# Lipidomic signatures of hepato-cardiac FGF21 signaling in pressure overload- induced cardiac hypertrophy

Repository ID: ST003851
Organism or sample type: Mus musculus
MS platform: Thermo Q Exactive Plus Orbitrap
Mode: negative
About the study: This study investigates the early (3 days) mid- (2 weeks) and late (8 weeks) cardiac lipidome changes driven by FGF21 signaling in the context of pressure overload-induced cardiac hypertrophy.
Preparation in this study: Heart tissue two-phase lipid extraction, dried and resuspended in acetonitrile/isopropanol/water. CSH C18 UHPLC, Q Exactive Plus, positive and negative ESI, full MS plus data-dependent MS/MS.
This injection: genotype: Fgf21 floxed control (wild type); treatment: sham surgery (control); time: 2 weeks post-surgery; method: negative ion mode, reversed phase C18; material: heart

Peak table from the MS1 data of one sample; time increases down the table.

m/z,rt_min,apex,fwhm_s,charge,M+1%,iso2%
421.0126,9.01,8.9e4,11,-,-,-
158.8918,9.01,8.8e4,8,-,-,-
313.0123,9.01,8.2e4,30,-,-,-
264.9909,9.01,7.8e4,31,-,-,-
323.0138,9.03,1.5e5,26,-,-,-
401.0062,9.03,9.1e4,79,-,-,-
741.5934,9.03,7.6e4,8,-,-,-
409.0310,9.03,6.6e4,27,-,-,-
1458.0912,9.04,2.0e5,10,-,-,-
954.5081,9.04,1.9e5,19,1,48,-
872.5648,9.04,1.7e5,17,-,-,-
173.9250,9.04,1.3e5,25,-,-,-
842.5928,9.04,1.3e5,11,1,42,-
447.0278,9.04,1.1e5,30,-,-,-
335.0143,9.04,8.3e4,27,-,-,-
363.0095,9.04,7.9e4,31,-,-,-
187.0966,9.04,7.6e4,45,-,-,-
161.8928,9.04,7.3e4,31,-,-,-
647.0529,9.04,7.2e4,31,-,-,-
581.0245,9.04,6.7e4,29,-,-,-
471.0089,9.04,6.6e4,36,-,-,-
245.0042,9.05,9.6e4,14,-,-,-
321.0181,9.05,8.0e4,35,-,-,-
657.0199,9.05,7.5e4,6,-,-,-
537.0183,9.05,7.3e4,43,-,-,-
190.9929,9.05,6.6e4,38,-,-,-
517.0310,9.05,6.5e4,39,-,-,-
741.5829,9.06,7.2e4,7,-,-,-
952.5082,9.07,2.2e5,18,-,-,-
217.0087,9.07,6.9e4,24,-,-,-
745.5600,9.08,2.0e5,18,-,-,-
250.9948,9.08,1.4e5,42,-,-,-
200.1185,9.08,1.0e5,32,-,-,-
816.5559,9.08,8.2e4,7,-,-,-
824.5820,9.08,7.7e4,6,-,-,-
220.9837,9.08,7.5e4,30,-,-,-
397.0112,9.08,7.3e4,16,-,-,-
863.5663,9.09,2.1e5,25,-,-,-
341.8580,9.09,8.9e4,22,-,-,-
257.0052,9.09,8.6e4,31,-,-,-
238.9946,9.09,7.2e4,32,-,-,-
575.0529,9.09,6.8e4,15,-,-,-
838.5611,9.10,3.3e5,22,-,-,-
387.0270,9.10,1.3e5,19,-,-,-
551.0336,9.10,8.7e4,45,-,-,-
899.4752,9.10,8.1e4,7,-,-,-
293.1764,9.10,7.9e4,35,-,-,-
385.0116,9.10,6.6e4,11,-,-,-
827.6290,9.11,2.0e5,12,1,52,-
241.0102,9.11,1.4e5,40,-,-,-
572.4822,9.11,1.1e5,5,-,-,-
229.0090,9.11,9.7e4,30,-,-,-
511.0400,9.11,8.2e4,38,-,-,-
353.0050,9.11,8.1e4,28,-,-,-
185.0021,9.11,7.3e4,33,-,-,-
696.4885,9.12,2.3e5,8,1,49,-
650.4985,9.12,2.0e5,8,1,37,-
599.5013,9.12,1.6e5,7,1,44,-
186.9978,9.12,1.1e5,29,-,-,-
864.6133,9.12,1.0e5,11,-,-,-
295.0014,9.12,9.6e4,25,-,-,-
423.0085,9.12,9.0e4,44,-,-,-
437.0235,9.14,1.0e5,39,-,-,-
417.0176,9.14,7.6e4,37,-,-,-
629.0252,9.14,7.3e4,23,-,-,-
909.4592,9.15,1.9e5,8,1,53,-
265.0107,9.15,9.1e4,39,-,-,-
356.9996,9.15,8.7e4,38,-,-,-
1087.7396,9.15,7.6e4,8,1,64,-
597.0189,9.15,7.4e4,39,-,-,-
525.0190,9.15,7.3e4,43,-,-,-
223.0194,9.15,7.3e4,63,-,-,-
173.0020,9.15,7.0e4,12,-,-,-
339.0088,9.16,1.0e5,36,-,-,-
300.9920,9.16,9.8e4,28,-,-,-
850.4701,9.16,9.3e4,12,-,-,-
332.9986,9.16,8.2e4,34,-,-,-
499.0212,9.16,6.7e4,12,-,-,-
391.0026,9.18,8.4e4,36,-,-,-
365.0060,9.18,8.1e4,16,-,-,-
449.0238,9.18,7.7e4,37,-,-,-
399.0270,9.18,7.2e4,28,-,-,-
212.9101,9.18,6.4e4,9,-,-,-
429.0371,9.19,7.4e4,15,-,-,-
216.9923,9.19,6.6e4,30,-,-,-
571.0412,9.19,6.5e4,15,-,-,-
523.0402,9.19,6.5e4,36,-,-,-
838.5968,9.20,1.6e5,14,-,-,-
373.0111,9.20,1.3e5,36,-,-,-
467.0341,9.20,7.2e4,34,-,-,-
941.4727,9.21,8.9e4,9,-,-,-
557.0255,9.21,7.3e4,79,-,-,-
675.0472,9.21,7.1e4,34,-,-,-
380.9996,9.21,6.7e4,7,-,-,-
1003.5220,9.22,1.9e5,12,-,-,-
1002.5232,9.22,1.4e5,5,-,-,-
315.0079,9.22,8.0e4,41,-,-,-
334.9974,9.22,7.1e4,9,-,-,-
607.0593,9.22,7.0e4,11,-,-,-
286.9963,9.22,6.6e4,30,-,-,-
367.0042,9.23,1.1e5,24,-,-,-
152.9955,9.23,9.4e4,8,-,-,-
235.0030,9.23,9.4e4,14,-,-,-
463.0227,9.23,9.2e4,44,-,-,-
579.0281,9.23,8.8e4,67,-,-,-
559.0413,9.23,8.0e4,18,-,-,-
543.0105,9.23,7.2e4,7,-,-,-
809.5547,9.23,7.1e4,13,-,-,-
445.0122,9.23,6.7e4,21,-,-,-
844.5647,9.24,1.4e5,8,-,-,-
697.0501,9.24,7.6e4,34,-,-,-
461.0438,9.24,7.1e4,4,-,-,-
169.0858,9.24,7.0e4,41,-,-,-
545.0428,9.24,6.5e4,11,-,-,-
493.0313,9.24,6.4e4,4,-,-,-
968.5695,9.25,1.2e5,12,-,-,-
349.0136,9.25,1.2e5,11,-,-,-
289.0118,9.25,9.4e4,39,-,-,-
182.9864,9.25,8.3e4,11,-,-,-
245.0042,9.25,8.2e4,16,-,-,-
649.0328,9.25,8.2e4,22,-,-,-
862.5964,9.25,8.2e4,10,-,-,-
667.0234,9.25,6.6e4,5,-,-,-
585.0566,9.25,6.4e4,11,-,-,-
858.6042,9.26,3.3e5,12,-,-,-
824.4544,9.26,1.3e5,11,-,-,-
431.0161,9.26,9.1e4,20,-,-,-
445.0319,9.26,8.7e4,18,-,-,-
597.0556,9.26,8.0e4,5,-,-,-
485.0247,9.26,8.0e4,39,-,-,-
249.0190,9.26,7.8e4,7,-,-,-
489.0381,9.26,7.1e4,6,-,-,-
789.0576,9.26,6.6e4,10,-,-,-
862.5606,9.27,1.7e5,24,-,-,-
795.5558,9.27,1.2e5,8,-,-,-
1004.5241,9.27,1.1e5,11,-,-,-
381.0200,9.27,1.0e5,8,-,-,-
481.0132,9.27,8.0e4,18,-,-,-
327.2335,9.27,6.9e4,4,-,-,-
331.0028,9.27,6.8e4,8,-,-,-
267.0099,9.28,1.3e5,15,-,-,-
503.0164,9.28,8.6e4,6,-,-,-
505.0120,9.28,8.4e4,29,-,-,-
299.0163,9.28,8.1e4,9,-,-,-
599.0352,9.28,6.8e4,27,-,-,-
808.5509,9.29,1.3e5,21,-,-,-
317.0069,9.29,8.7e4,13,-,-,-
661.0316,9.29,6.6e4,5,-,-,-
202.9964,9.29,6.6e4,6,-,-,-
767.5438,9.30,1.9e5,9,-,-,-
833.6032,9.30,1.5e5,5,-,-,-
441.0207,9.30,7.4e4,6,-,-,-
609.0385,9.30,7.4e4,42,-,-,-
475.0221,9.30,7.0e4,13,-,-,-
591.0475,9.30,6.9e4,7,-,-,-
657.0568,9.30,6.7e4,33,-,-,-
935.4320,9.31,1.4e5,8,-,-,-
415.0215,9.31,1.1e5,5,-,-,-
397.0138,9.31,1.0e5,6,-,-,-
339.2002,9.31,9.0e4,9,-,-,-
152.9955,9.31,8.9e4,6,-,-,-
371.0155,9.33,9.0e4,9,-,-,-
331.0227,9.34,9.5e4,13,-,-,-
547.0215,9.34,8.2e4,6,-,-,-
266.9900,9.34,8.0e4,14,-,-,-
777.5664,9.35,2.4e5,14,-,-,-
786.5470,9.35,1.5e5,13,-,-,-
619.0219,9.35,9.9e4,4,-,-,-
363.0294,9.35,8.6e4,8,-,-,-
541.0314,9.35,6.9e4,3,-,-,-
934.4297,9.37,2.1e5,5,-,-,-
936.4319,9.37,1.7e5,18,-,-,-
593.0437,9.38,8.1e4,46,-,-,-
501.0358,9.38,7.9e4,4,-,-,-
641.0449,9.38,7.8e4,11,-,-,-
795.5534,9.39,2.6e5,11,-,-,-
285.0005,9.39,1.1e5,12,-,-,-
545.0262,9.39,1.0e5,18,-,-,-
495.0287,9.39,8.5e4,8,-,-,-
889.5807,9.42,2.7e5,7,1,61,-
463.0227,9.42,1.0e5,24,-,-,-
445.0317,9.42,7.5e4,6,-,-,-
231.9312,9.43,1.6e5,11,-,-,-
792.2758,9.43,1.4e5,14,-,-,-
431.0155,9.43,1.1e5,5,-,-,-
160.9725,9.43,9.6e4,3,-,-,-
789.8104,9.46,3.2e5,6,-,-,-
846.5505,9.46,2.2e5,9,-,-,-
233.1542,9.46,1.5e5,9,-,-,-
858.5280,9.47,1.8e5,22,-,-,-
197.7627,9.47,1.3e5,11,-,-,-
591.0467,9.47,9.8e4,6,-,-,-
419.2574,9.48,2.0e5,17,-,-,-
850.5613,9.48,1.5e5,17,-,-,-
791.2743,9.49,2.3e5,5,-,-,-
933.4332,9.49,1.2e5,5,-,-,-
889.4750,9.50,2.2e5,17,-,-,-
847.5551,9.50,1.1e5,5,-,-,-
938.4712,9.51,3.2e5,18,-,-,-
463.2259,9.51,1.1e5,9,-,-,-
